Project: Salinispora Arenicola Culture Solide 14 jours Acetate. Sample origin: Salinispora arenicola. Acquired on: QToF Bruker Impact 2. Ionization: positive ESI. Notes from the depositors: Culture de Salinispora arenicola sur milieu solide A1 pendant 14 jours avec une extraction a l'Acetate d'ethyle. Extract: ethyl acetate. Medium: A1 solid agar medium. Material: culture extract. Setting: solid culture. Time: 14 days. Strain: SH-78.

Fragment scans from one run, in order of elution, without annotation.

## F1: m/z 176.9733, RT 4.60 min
Strong: 91.0534 / 118.0637 / 125.0061 / 105.0695 / 122.9651 / 97.0066 / 131.9748 / 132.0842 / 103.0556 / 136.0756 / 161.0828 / 121.0646
Medium: 127.0505 / 153.9576 / 82.0638 / 107.0467 / 154.9726 / 138.0332

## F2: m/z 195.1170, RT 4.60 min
Strong: 121.0637 / 195.1133 / 98.0598 / 103.0540 / 147.0904 / 135.0442 / 135.0910 / 154.0740
Medium: 169.1330 / 107.0489 / 91.0540 / 149.1079 / 141.1376 / 72.0803 / 136.0967 / 122.0663 / 124.1174 / 134.0580

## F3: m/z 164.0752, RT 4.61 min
Strong: 105.0708 / 127.0256 / 120.0561 / 120.0435 / 116.9659 / 91.0539 / 95.0368 / 121.0608 / 108.0450 / 162.0642 / 139.9824 / 146.0592 / 136.0751 / 149.0471 / 80.9452
Medium: 79.0534 / 103.0543 / 136.0392

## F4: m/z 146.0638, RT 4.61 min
Strong: 118.0652 / 91.0544 / 117.0570
Medium: 90.0463 / 89.0399 / 119.0694
Weak: 92.0581 / 126.9723 / 65.0378 / 109.0695 / 116.0566 / 86.0612 / 106.0661 / 117.9154 / 132.0684 / 107.9504 / 97.0074 / 78.9321

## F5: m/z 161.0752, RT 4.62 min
Strong: 118.0650 / 144.0450 / 91.0541 / 120.0561 / 89.0397 / 108.9590 / 131.1179 / 116.9665 / 55.9346 / 80.9452
Medium: 125.9609 / 127.0253 / 146.9601 / 153.9564 / 116.0490 / 88.0754 / 126.9682 / 144.0815

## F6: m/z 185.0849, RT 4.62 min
Strong: 108.9587 / 167.0700 / 125.0251 / 131.9740 / 90.9478 / 55.9348 / 148.9619 / 69.0339 / 136.9526 / 116.9716 / 154.9613
Medium: 99.9507 / 150.9759 / 83.9997 / 136.9612 / 125.0601 / 111.0453 / 72.9374

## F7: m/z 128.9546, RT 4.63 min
Strong: 55.9336 / 97.0076
Medium: 125.9615 / 108.9593 / 126.9713 / 90.9487 / 58.0627 / 125.9699 / 85.0683 / 70.0648 / 84.0795 / 88.0745 / 124.0192 / 63.0229 / 69.0689 / 120.0217 / 123.9699 / 55.0534

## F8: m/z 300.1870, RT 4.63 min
Strong: 114.0913 / 96.0806
Medium: 69.0697 / 55.0540 / 115.0951
Weak: 282.1696 / 97.0837 / 212.1294

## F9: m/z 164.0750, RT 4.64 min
Strong: 164.0714 / 127.0264
Medium: 120.0438 / 105.0702 / 146.0600 / 91.0539 / 116.9650 / 95.0369 / 149.0472 / 120.0569 / 136.0755 / 108.0448 / 121.0515 / 122.0608
Weak: 96.0443 / 53.0389 / 144.0793 / 103.0546

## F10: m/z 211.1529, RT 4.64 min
Strong: 70.0654 / 183.1495 / 98.0602 / 86.0953 / 114.0910 / 154.0728 / 138.1281 / 153.0668
Medium: 127.0857 / 184.1543 / 155.1539 / 72.0442 / 91.0537 / 98.0507 / 150.0844 / 97.0341 / 194.1182 / 116.9667

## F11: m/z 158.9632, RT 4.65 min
Strong: 108.9591 / 97.0079 / 55.9347 / 125.9605 / 90.9474 / 146.9619 / 125.0027 / 131.1175 / 118.0650 / 153.9562 / 144.0438 / 72.9370 / 126.9673 / 91.0535
Medium: 128.9519 / 131.9738 / 117.0585 / 88.0761

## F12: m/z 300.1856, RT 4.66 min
Strong: 114.0914 / 96.0808
Medium: 69.0699 / 55.0542 / 115.0947
Weak: 282.1697 / 212.1276 / 97.0839

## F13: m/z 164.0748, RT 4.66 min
Strong: 127.0258 / 120.0434 / 146.0596 / 105.0700 / 121.0514 / 120.0534 / 95.0358 / 136.0760 / 91.0536 / 116.9665 / 108.0438
Medium: 122.0618 / 117.0586 / 149.0470 / 96.0448 / 134.0603 / 136.0407 / 118.0652

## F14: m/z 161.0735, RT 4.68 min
Strong: 118.0647 / 120.0548 / 108.9583 / 55.9346 / 90.9475 / 144.0441 / 131.1185 / 116.9668 / 91.0540 / 125.9593 / 153.9549 / 146.9627 / 89.0385
Medium: 126.9693 / 127.0253 / 88.0764 / 72.9378 / 116.0490

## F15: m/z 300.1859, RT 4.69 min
Strong: 114.0915 / 96.0807
Medium: 69.0697 / 55.0541 / 115.0948
Weak: 282.1698 / 212.1285 / 97.0849

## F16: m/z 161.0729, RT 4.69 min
Strong: 118.0649 / 108.9582 / 120.0550 / 55.9344 / 144.0443 / 131.1178 / 91.0536 / 146.9604 / 116.9663 / 90.9469 / 72.9368 / 125.9618 / 131.9756
Medium: 89.0420 / 123.9436 / 153.9556 / 89.9390 / 80.9453

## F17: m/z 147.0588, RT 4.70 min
Strong: 118.0650 / 91.0544 / 117.0572
Medium: 119.0698 / 90.0472 / 89.0388
Weak: 92.0579 / 65.0384 / 111.0408 / 66.0455 / 120.0465 / 53.0046 / 108.9575 / 124.0542 / 131.0495 / 102.0634 / 128.0636 / 138.0406

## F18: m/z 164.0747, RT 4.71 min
Strong: 127.0260 / 120.0444 / 146.0600 / 105.0707 / 149.0475 / 121.0514 / 91.0544
Medium: 120.0557 / 95.0361 / 108.0443 / 136.0747 / 117.0574 / 96.0447 / 139.9827 / 116.9657 / 136.0387 / 80.0494 / 162.0663

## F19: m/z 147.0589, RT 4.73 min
Strong: 118.0648 / 91.0541 / 117.0576
Medium: 147.0553 / 89.0387 / 119.0619 / 119.0684 / 92.0589
Weak: 126.9722 / 108.9583 / 65.0377 / 133.0842 / 90.0470 / 97.0067 / 120.0444 / 145.0819 / 114.9702 / 118.0390

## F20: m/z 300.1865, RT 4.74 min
Strong: 114.0913 / 96.0805
Medium: 69.0697 / 55.0540 / 115.0944
Weak: 282.1689 / 212.1274 / 97.0843 / 68.0494

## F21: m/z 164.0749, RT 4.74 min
Strong: 127.0264 / 120.0442 / 146.0601 / 95.0363 / 105.0695 / 91.0537 / 116.9673
Medium: 122.0602 / 108.0445 / 121.0508 / 96.0443 / 149.0471 / 136.0755 / 117.0575 / 112.0410 / 124.0384 / 80.9448 / 162.0693

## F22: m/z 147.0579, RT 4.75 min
Strong: 118.0651 / 91.0540 / 117.0570 / 147.0546
Medium: 92.0588 / 89.0377 / 90.0468 / 65.0392
Weak: 119.0675 / 93.0443 / 119.0586 / 97.0077 / 103.0562 / 108.9588 / 120.0431 / 66.0462 / 129.9782 / 95.0151

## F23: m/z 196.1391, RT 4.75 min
Strong: 122.0605 / 94.0648 / 121.0628 / 70.0657 / 98.0597 / 91.0550
Medium: 103.0552 / 178.1255 / 169.1338 / 145.0263 / 123.0643 / 135.0662 / 124.1123 / 100.0764 / 154.0720 / 177.0538 / 108.9589 / 152.1237

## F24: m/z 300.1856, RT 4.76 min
Strong: 114.0914 / 96.0807
Medium: 69.0700 / 55.0540 / 115.0947
Weak: 282.1695 / 212.1289 / 97.0839

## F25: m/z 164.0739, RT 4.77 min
Strong: 164.0706 / 127.0264
Medium: 105.0704 / 120.0452 / 91.0544 / 116.9654 / 120.0535 / 108.0448 / 146.0599 / 136.0753 / 121.0520 / 117.0581 / 96.0449
Weak: 122.0595 / 112.0398 / 149.0455 / 118.0651 / 103.0545

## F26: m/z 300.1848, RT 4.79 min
Strong: 114.0915 / 96.0805
Medium: 69.0696 / 55.0540 / 115.0945
Weak: 282.1692 / 97.0842 / 212.1291

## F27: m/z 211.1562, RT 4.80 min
Strong: 70.0648 / 86.0962 / 183.1489 / 154.0744 / 98.0595 / 114.0915
Medium: 155.1553 / 138.1300 / 91.0558 / 169.0779 / 113.0704 / 153.0739 / 181.1364 / 125.0756 / 155.0774 / 194.1159 / 151.0729 / 127.0873

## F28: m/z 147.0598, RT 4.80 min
Strong: 118.0647 / 91.0542 / 117.0571
Medium: 65.0383 / 92.0576 / 119.0702
Weak: 89.0388 / 120.0449 / 90.0452 / 114.9728 / 138.0333 / 116.9682 / 97.0091 / 78.0363 / 111.0431 / 118.0368 / 130.0824 / 111.0515

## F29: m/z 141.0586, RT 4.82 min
Strong: 116.9661 / 80.9446 / 141.0568
Medium: 108.9582 / 118.9633 / 53.0395 / 126.9677 / 118.9417 / 117.9649 / 115.9690 / 90.9468 / 113.0591 / 55.0555 / 137.9588
Weak: 134.9772 / 120.0277 / 55.9336 / 72.9371

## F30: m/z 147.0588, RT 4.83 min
Strong: 118.0647 / 91.0540
Medium: 147.0559 / 117.0571 / 119.0685 / 90.0461 / 89.0387 / 92.0565
Weak: 65.0384 / 97.0078 / 138.0405 / 145.1358 / 94.0301 / 116.0527 / 56.0497 / 120.0440 / 76.0180 / 129.0795

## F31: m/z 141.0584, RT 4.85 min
Strong: 116.9664 / 141.0551 / 80.9439
Medium: 108.9636 / 118.9435 / 108.9588 / 98.9561 / 117.9663 / 108.9520 / 126.9683 / 53.0390 / 122.0664 / 113.0654 / 131.9738 / 113.0591 / 118.9639 / 131.9527 / 56.9410

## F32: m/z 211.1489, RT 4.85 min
Strong: 70.0647 / 98.0599 / 86.0967 / 183.1487 / 114.0917 / 154.0753 / 138.1275
Medium: 155.1554 / 194.1173 / 193.0763 / 84.0812 / 72.0445 / 149.1152 / 97.0649 / 169.0738 / 169.1042 / 151.0740 / 149.1069

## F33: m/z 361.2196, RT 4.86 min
Strong: 361.2147
Medium: 154.1077 / 114.0904 / 225.1607 / 359.2054 / 154.1154 / 195.1035 / 189.0250 / 99.9523 / 337.0968 / 97.0655 / 339.0731 / 110.9544 / 203.0956 / 143.9516
Weak: 210.0894 / 153.1144 / 214.1276

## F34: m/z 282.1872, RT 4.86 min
Strong: 209.1297 / 226.1539 / 125.0694
Medium: 154.0728 / 227.1636 / 194.1275 / 109.1020 / 151.1483 / 121.1013 / 149.1278 / 97.1003 / 83.0848 / 135.1184 / 201.1248 / 68.0512 / 124.0785 / 84.0816 / 187.0619

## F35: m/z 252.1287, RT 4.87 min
Strong: 105.0339 / 234.1125
Medium: 112.0750 / 77.0375 / 125.0753 / 216.1016 / 117.0711 / 99.0844 / 177.0878 / 113.0592 / 122.0587 / 181.9997 / 114.0898 / 216.1162 / 106.0378 / 183.1730 / 54.0436 / 219.9295

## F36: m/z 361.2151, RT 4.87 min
Strong: 361.2116
Medium: 154.1096 / 109.0763 / 225.1582 / 359.1970 / 114.0918 / 140.9912 / 181.1316 / 214.1305 / 85.0663 / 243.0060
Weak: 96.0799 / 108.9606 / 245.0047 / 303.1317 / 211.0154 / 275.9854 / 273.0508

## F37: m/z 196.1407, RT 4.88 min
Strong: 122.0594 / 94.0647 / 98.0610 / 70.0646 / 121.0633 / 178.1216 / 169.1337
Medium: 135.0436 / 93.0581 / 91.0536 / 178.1302 / 141.1396 / 109.0508 / 135.0974 / 136.0758 / 154.0743 / 103.0530 / 95.0676

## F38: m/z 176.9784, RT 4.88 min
Strong: 91.0541 / 118.0646 / 134.0624 / 103.0529 / 105.0675 / 130.0634 / 117.0578 / 132.0801 / 146.9608 / 117.0706 / 106.9912 / 121.0640 / 164.9512 / 105.0331
Medium: 97.0097 / 132.0441 / 119.0517 / 154.9690

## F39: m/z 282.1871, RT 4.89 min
Strong: 209.1282 / 226.1534 / 125.0708 / 282.1849
Medium: 210.1313 / 125.0789 / 84.0814 / 154.0748 / 70.0656 / 100.0758 / 121.0678 / 171.0862 / 81.0700 / 140.1044 / 154.0874 / 83.0881 / 96.0461 / 227.1563

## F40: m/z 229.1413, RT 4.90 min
Strong: 158.0836 / 182.0850 / 118.0651 / 181.9501 / 171.0919 / 227.1396 / 157.0771 / 91.0536 / 159.0893
Medium: 108.9570 / 146.9605 / 211.1214 / 211.0858 / 181.1321 / 163.9436 / 136.9533 / 130.0665 / 105.9357

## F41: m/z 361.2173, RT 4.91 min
Strong: 214.1312 / 225.1621 / 154.1100 / 109.0754 / 114.0927 / 134.0966 / 181.1325 / 344.0960 / 225.1775 / 359.1949 / 169.9504 / 176.9736 / 95.0831
Medium: 166.0432 / 165.1058 / 165.1363 / 286.1405 / 86.0644

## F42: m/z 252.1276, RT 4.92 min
Strong: 105.0336
Medium: 234.1124 / 112.0764 / 106.0362 / 216.1026
Weak: 114.0897 / 165.0981 / 235.1142 / 77.0376 / 127.0813 / 95.0490 / 97.0667 / 175.1520 / 147.1028 / 122.0603 / 82.0403 / 91.0548 / 252.1316

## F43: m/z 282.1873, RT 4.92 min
Strong: 209.1282 / 226.1552 / 125.0701 / 84.0813
Medium: 154.0761 / 70.0654 / 210.1324 / 153.0690 / 123.0869 / 252.9246 / 179.0170 / 112.0753 / 181.1390 / 192.0027 / 89.0578 / 125.1029 / 227.1606 / 125.0959

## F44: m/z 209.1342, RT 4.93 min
Strong: 70.0652 / 181.1336 / 91.0551 / 151.0741 / 86.0964 / 98.0603 / 138.1270 / 183.1493 / 114.0907
Medium: 154.0753 / 209.1317 / 155.1561 / 147.1010 / 116.9676 / 139.0864 / 139.1400 / 110.0596 / 95.0510

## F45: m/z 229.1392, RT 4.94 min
Strong: 158.0844 / 118.0652 / 171.0915 / 91.0545 / 157.0762 / 181.9513
Medium: 211.1250 / 182.0849 / 146.9618 / 159.0878 / 103.0543 / 117.0572 / 195.0914 / 86.0954 / 163.9396 / 204.9687 / 227.1358 / 181.1375

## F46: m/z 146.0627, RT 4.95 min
Strong: 118.0647 / 91.0541
Medium: 117.0573 / 119.0672 / 90.0465 / 92.0574
Weak: 89.0379 / 108.9590 / 116.9663 / 65.0392 / 93.0406 / 141.0486 / 77.0054 / 144.0467 / 72.9385 / 93.9359 / 120.0446 / 128.0508

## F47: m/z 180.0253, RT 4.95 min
Strong: 121.0648 / 89.0388 / 91.0541 / 116.0502 / 117.0567 / 103.0540
Medium: 93.0711 / 135.0909 / 132.0809 / 122.0679 / 130.9855 / 118.0635 / 79.0553 / 122.0393 / 95.0493 / 90.0444 / 125.0179 / 70.0654

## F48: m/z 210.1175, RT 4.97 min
Strong: 151.0750 / 91.0541
Medium: 119.0487 / 70.0651 / 86.0960 / 95.0486 / 152.0771 / 98.0595 / 183.1488 / 154.0730
Weak: 136.0522 / 114.0921 / 120.0509 / 92.0566 / 138.1264 / 181.1378 / 193.0883 / 123.0836

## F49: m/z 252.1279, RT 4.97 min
Strong: 105.0333
Medium: 234.1099 / 112.0755 / 216.0998 / 235.1159 / 216.1062 / 225.8829 / 106.0380 / 130.0831 / 160.0877 / 217.1039 / 133.0207
Weak: 85.0646 / 191.1224 / 150.0569 / 146.0307 / 95.0491 / 53.0382

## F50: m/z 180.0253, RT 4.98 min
Strong: 121.0645 / 89.0383 / 117.0565 / 91.0537
Medium: 103.0543 / 116.0498 / 132.0789 / 93.0699 / 95.0484 / 135.0925 / 160.0751 / 136.0742 / 90.0381 / 105.0459 / 118.0650 / 125.0180 / 107.9765 / 94.0699

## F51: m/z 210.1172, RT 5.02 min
Strong: 151.0752 / 91.0541 / 119.0493
Medium: 70.0649 / 152.0788 / 136.0519 / 95.0490
Weak: 92.0574 / 65.0381 / 137.0580 / 86.0965 / 79.0551 / 98.0597 / 120.0535 / 138.1273 / 183.1497 / 107.0495 / 108.0576

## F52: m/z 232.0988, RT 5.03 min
Strong: 230.1379
Medium: 119.0695 / 91.0533 / 118.0637 / 158.0800 / 159.0871 / 119.0844 / 161.0883 / 185.9602 / 154.0739 / 172.0999 / 175.0788 / 145.0732 / 81.0701 / 115.0591 / 134.0113 / 214.0861 / 129.0683

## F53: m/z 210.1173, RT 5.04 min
Strong: 151.0749 / 91.0541
Medium: 119.0491 / 136.0522 / 152.0783 / 70.0648
Weak: 95.0489 / 92.0585 / 86.0965 / 108.0573 / 137.0584 / 65.0384 / 98.0597 / 120.0526 / 79.0535 / 183.1491 / 107.0495 / 193.0848

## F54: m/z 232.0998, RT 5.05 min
Strong: 230.1398 / 91.0546
Medium: 194.9433 / 118.0654 / 217.1354 / 105.0695 / 159.0869 / 190.0826 / 70.9896 / 172.0755 / 172.0957 / 178.0918 / 158.0834 / 230.1243 / 96.0822 / 153.9558 / 166.0597 / 212.9660

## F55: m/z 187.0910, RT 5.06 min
Strong: 105.0335 / 127.0504 / 53.0378
Medium: 95.0495 / 108.9581 / 174.0233 / 153.9569 / 109.0386 / 105.0447 / 136.9539 / 118.9427 / 55.9341 / 72.9376 / 156.0098 / 115.0577 / 90.9471 / 106.0384 / 71.0511

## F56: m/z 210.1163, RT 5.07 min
Strong: 151.0749 / 91.0542
Medium: 119.0490 / 152.0784 / 136.0515 / 70.0648 / 92.0574
Weak: 95.0489 / 120.0520 / 65.0383 / 86.0969 / 137.0603 / 183.1496 / 108.0573 / 154.0733 / 80.0620 / 98.0592 / 79.0540

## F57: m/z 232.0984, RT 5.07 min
Strong: 230.1379 / 91.0539 / 158.0812 / 109.0675 / 172.0788 / 114.0919 / 159.0864 / 202.0900 / 120.9700 / 116.9603
Medium: 221.9902 / 105.0707 / 120.0831 / 146.9601 / 172.0943 / 105.0322 / 143.0790 / 128.0612

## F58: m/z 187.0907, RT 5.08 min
Strong: 105.0331 / 127.0501
Medium: 95.0490 / 108.9578 / 136.9550 / 115.0541 / 181.9487 / 55.9342 / 154.9653 / 53.0374 / 106.0378 / 77.0381 / 174.0211 / 169.0721 / 146.9616 / 109.0400 / 91.0529 / 90.9468

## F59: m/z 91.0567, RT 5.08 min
Strong: 91.0536 / 65.0381 / 55.9352
Medium: 87.0039 / 63.0226 / 71.9289 / 55.9294 / 59.9293 / 57.0150 / 60.0302 / 81.9343
Weak: 65.0658

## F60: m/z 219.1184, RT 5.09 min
Strong: 120.0801
Medium: 91.0533 / 146.0962 / 103.0546 / 113.0356 / 128.0574 / 160.0745 / 121.0828 / 118.0692
Weak: 174.0910 / 105.0693 / 93.0687 / 191.1199 / 194.9452 / 92.0574 / 158.0629 / 108.9653 / 194.9830

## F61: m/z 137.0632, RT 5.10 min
Strong: 91.0537 / 137.0593
Medium: 94.0413 / 92.0572 / 114.9721
Weak: 65.0388 / 109.0647 / 105.0328 / 95.0488 / 85.0085 / 116.9656 / 120.0450 / 93.0690 / 53.0387 / 80.0500 / 81.0697 / 105.0437 / 107.0507

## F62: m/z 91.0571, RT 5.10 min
Strong: 91.0541 / 55.9340 / 87.0050 / 65.0381
Medium: 72.9368 / 51.0223 / 57.9342 / 87.9603 / 66.0410 / 88.9525 / 74.0114 / 73.9480 / 53.0033 / 89.0386

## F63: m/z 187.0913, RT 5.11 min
Strong: 105.0338 / 127.0504 / 154.9649 / 108.9594
Medium: 90.9478 / 105.0479 / 115.0544 / 181.9517 / 95.0501 / 156.0113 / 55.9340 / 123.9452 / 118.9679 / 153.9563 / 125.9607 / 53.0384 / 106.0377 / 77.0385

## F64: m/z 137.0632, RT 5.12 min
Strong: 91.0537 / 94.0409
Medium: 92.0578 / 109.0646 / 53.0393
Weak: 116.9677 / 65.0367 / 66.0470 / 107.0498 / 120.0450 / 105.0340 / 95.0463 / 55.9340 / 77.0372 / 107.9817 / 79.0546 / 94.0643 / 115.9682

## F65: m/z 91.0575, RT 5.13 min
Strong: 91.0548 / 87.0048 / 55.9349
Medium: 52.9941 / 65.0378 / 66.0415 / 79.0174 / 72.9350 / 56.9635 / 49.9869 / 81.9369 / 59.9295 / 75.9441

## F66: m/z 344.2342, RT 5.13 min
Strong: 89.0595 / 133.0855 / 177.1113 / 327.1953 / 327.2075
Medium: 45.0333 / 101.1234 / 126.0607 / 335.0890 / 154.0271 / 261.1373 / 83.0745 / 107.0709 / 328.2084 / 329.2135 / 110.0599 / 133.0610 / 211.0860

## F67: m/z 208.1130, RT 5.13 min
Strong: 151.0753 / 91.0538
Medium: 119.0494 / 136.0518 / 70.0652 / 95.0487 / 190.0954
Weak: 114.0904 / 166.0948 / 79.0538 / 152.0784 / 121.0647 / 65.0380 / 114.0981 / 138.1355 / 113.0706 / 121.0731 / 98.0606

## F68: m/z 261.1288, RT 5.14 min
Strong: 120.0806 / 86.0600 / 68.0492 / 215.1174
Medium: 187.1223 / 170.0682 / 103.0542 / 121.0837 / 160.1113 / 233.1283 / 170.0965
Weak: 91.0537 / 70.0648 / 69.0563 / 216.1209 / 114.0545 / 243.1132 / 188.1257

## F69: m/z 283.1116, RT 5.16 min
Strong: 114.1017 / 135.1182 / 226.1577 / 111.1213 / 147.0701 / 173.0996 / 220.0742 / 189.0823 / 91.0545 / 95.0869 / 153.9859 / 133.0839 / 121.1022 / 159.1261 / 281.1703 / 201.1272 / 84.0810 / 110.0659

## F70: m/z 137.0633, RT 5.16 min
Strong: 91.0542 / 137.0597 / 94.0412
Medium: 65.0389 / 116.9662 / 114.9714 / 92.0564 / 77.0389
Weak: 109.0639 / 105.0326 / 53.0385 / 66.0457 / 95.0465 / 84.9883 / 78.9492 / 81.0692 / 97.1322 / 122.0386

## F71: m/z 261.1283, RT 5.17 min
Strong: 120.0808 / 68.0493 / 86.0601
Medium: 215.1178 / 187.1232 / 170.0687 / 103.0545 / 121.0838 / 91.0543 / 233.1284 / 160.1122
Weak: 69.0563 / 170.0965 / 70.0648 / 216.1215 / 114.0550 / 243.1129 / 188.1264

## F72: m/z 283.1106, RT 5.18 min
Strong: 155.1120 / 109.1030 / 111.1195 / 133.0852 / 174.9806 / 84.0826 / 83.0541 / 281.1621 / 264.1830 / 281.1156 / 201.1050 / 57.0695 / 101.0598 / 99.0955 / 281.1469 / 261.1232 / 152.0618 / 180.0873

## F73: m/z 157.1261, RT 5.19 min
Strong: 57.0698 / 108.9585 / 91.0542 / 90.9472 / 97.0080 / 125.0027 / 125.9609
Medium: 55.9340 / 131.1171 / 146.9604 / 157.1223 / 153.9587 / 155.0800 / 130.0652 / 55.0532 / 106.9924 / 101.0591 / 83.0493

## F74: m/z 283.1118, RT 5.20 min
Strong: 89.0607 / 45.0331 / 211.1039 / 133.0858 / 169.0771 / 110.0630 / 267.1791 / 256.1237 / 266.0231 / 97.1039 / 212.1270 / 57.0682 / 133.0714 / 265.2500 / 135.0778 / 55.0541 / 160.0323 / 281.1337
